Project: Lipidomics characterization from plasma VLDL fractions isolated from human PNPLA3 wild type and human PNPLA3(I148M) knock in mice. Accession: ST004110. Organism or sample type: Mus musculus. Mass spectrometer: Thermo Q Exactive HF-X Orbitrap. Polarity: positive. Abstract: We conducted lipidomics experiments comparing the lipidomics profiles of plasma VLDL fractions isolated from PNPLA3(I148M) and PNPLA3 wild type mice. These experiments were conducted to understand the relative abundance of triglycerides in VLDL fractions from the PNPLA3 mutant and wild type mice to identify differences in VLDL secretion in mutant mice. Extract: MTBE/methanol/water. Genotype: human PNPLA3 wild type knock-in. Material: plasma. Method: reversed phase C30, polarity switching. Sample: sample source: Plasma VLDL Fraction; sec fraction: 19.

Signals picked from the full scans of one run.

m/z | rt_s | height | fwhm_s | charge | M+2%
706.698 | 1400 | 2.9e5 | 7 | - | -
775.695 | 1400 | 2.9e5 | 12 | - | -
406.293 | 1400 | 2.7e5 | 19 | - | -
329.005 | 1400 | 2.6e5 | 14 | - | -
752.521 | 1400 | 5.4e5 | 101 | - | -
1041.051 | 1400 | 4.8e5 | 192 | - | -
927.923 | 1400 | 3.6e5 | 9 | - | -
1072.943 | 1400 | 3.4e5 | 49 | - | -
658.510 | 1400 | 3.3e5 | 20 | - | -
554.533 | 1400 | 2.4e5 | 8 | - | -
984.988 | 1401 | 4.1e5 | 51 | - | -
981.030 | 1401 | 4.1e5 | 38 | - | -
664.645 | 1401 | 3.7e5 | 60 | - | -
1085.077 | 1401 | 3.6e5 | 20 | - | -
845.849 | 1401 | 3.3e5 | 22 | - | -
249.171 | 1401 | 3.0e5 | 24 | - | -
265.166 | 1401 | 2.9e5 | 9 | - | -
295.213 | 1401 | 2.6e5 | 14 | - | -
256.176 | 1402 | 3.1e5 | 40 | - | -
279.181 | 1402 | 2.9e5 | 21 | - | -
291.254 | 1402 | 2.4e5 | 12 | - | -
1035.080 | 1403 | 3.2e5 | 6 | - | -
1038.100 | 1403 | 2.9e5 | 37 | - | -
1065.124 | 1403 | 2.9e5 | 17 | - | -
415.303 | 1404 | 3.0e5 | 6 | - | -
918.886 | 1405 | 9.0e5 | 8 | 1 | -
593.589 | 1405 | 8.6e5 | 5 | 1 | -
942.974 | 1405 | 3.7e5 | 18 | - | -
922.880 | 1405 | 3.6e5 | 8 | - | -
265.127 | 1405 | 3.1e5 | 11 | - | -
210.160 | 1405 | 2.9e5 | 4 | - | -
1113.108 | 1405 | 2.8e5 | 9 | - | -
1078.166 | 1406 | 4.5e5 | 63 | - | -
231.135 | 1406 | 3.0e5 | 11 | - | -
743.739 | 1406 | 3.0e5 | 14 | - | -
870.920 | 1406 | 2.4e5 | 5 | - | -
582.565 | 1407 | 3.3e5 | 34 | - | -
224.849 | 1407 | 3.2e5 | 18 | - | -
556.442 | 1407 | 2.8e5 | 11 | - | -
309.130 | 1407 | 2.5e5 | 4 | - | -
510.405 | 1407 | 3.5e5 | 145 | - | -
268.176 | 1407 | 3.1e5 | 9 | - | -
388.254 | 1407 | 2.5e5 | 8 | - | -
240.108 | 1407 | 2.5e5 | 11 | - | -
340.332 | 1409 | 3.2e5 | 19 | - | -
971.948 | 1409 | 2.8e5 | 8 | - | -
744.675 | 1410 | 3.9e5 | 20 | - | -
650.635 | 1410 | 3.6e5 | 11 | - | -
842.888 | 1410 | 3.4e5 | 39 | - | -
681.484 | 1410 | 3.4e5 | 16 | - | -
714.659 | 1410 | 3.2e5 | 6 | - | -
906.885 | 1410 | 2.8e5 | 4 | - | -
600.469 | 1410 | 2.2e5 | 6 | - | -
350.266 | 1411 | 5.7e5 | 143 | - | -
215.079 | 1411 | 5.4e5 | 143 | - | -
1037.092 | 1411 | 3.9e5 | 47 | - | -
645.630 | 1411 | 3.7e5 | 7 | - | -
661.662 | 1411 | 3.5e5 | 18 | - | -
953.000 | 1411 | 3.4e5 | 9 | - | -
734.728 | 1411 | 3.2e5 | 9 | - | -
939.012 | 1411 | 2.9e5 | 18 | - | -
806.815 | 1411 | 2.8e5 | 22 | - | -
307.249 | 1411 | 2.6e5 | 5 | - | -
998.033 | 1412 | 4.0e5 | 29 | - | -
705.591 | 1412 | 3.4e5 | 15 | - | -
283.213 | 1412 | 3.3e5 | 21 | - | -
295.188 | 1412 | 2.9e5 | 19 | - | -
276.119 | 1412 | 2.3e5 | 16 | - | -
310.235 | 1413 | 9.7e5 | 144 | - | -
964.912 | 1413 | 7.0e5 | 60 | - | -
494.477 | 1413 | 3.1e5 | 67 | - | -
718.727 | 1413 | 3.0e5 | 6 | - | -
727.744 | 1413 | 2.5e5 | 13 | - | -
259.140 | 1413 | 2.3e5 | 5 | - | -
443.334 | 1413 | 2.2e5 | 7 | - | -
962.911 | 1414 | 5.5e5 | 11 | - | -
757.693 | 1414 | 5.0e5 | 144 | - | -
876.759 | 1414 | 4.3e5 | 140 | - | -
1105.192 | 1414 | 3.2e5 | 67 | - | -
1008.051 | 1414 | 3.2e5 | 10 | - | -
870.920 | 1414 | 2.9e5 | 18 | - | -
778.784 | 1414 | 2.8e5 | 5 | - | -
938.011 | 1414 | 7.8e5 | 199 | - | -
265.166 | 1414 | 3.1e5 | 10 | - | -
287.146 | 1414 | 3.0e5 | 36 | - | -
954.009 | 1414 | 2.7e5 | 13 | - | -
726.692 | 1414 | 2.6e5 | 7 | - | -
240.108 | 1414 | 2.2e5 | 7 | - | -
787.690 | 1415 | 4.4e5 | 29 | - | -
266.173 | 1415 | 4.4e5 | 120 | - | -
1010.068 | 1415 | 3.6e5 | 37 | - | -
282.117 | 1415 | 3.3e5 | 23 | - | -
999.980 | 1415 | 3.3e5 | 28 | - | -
594.571 | 1415 | 3.0e5 | 15 | - | -
409.198 | 1415 | 2.8e5 | 12 | - | -
279.181 | 1415 | 2.8e5 | 22 | - | -
1210.215 | 1415 | 2.8e5 | 10 | - | -
1293.984 | 1416 | 5.8e5 | 38 | - | -
727.672 | 1416 | 2.9e5 | 5 | - | -
263.149 | 1416 | 2.8e5 | 18 | - | -
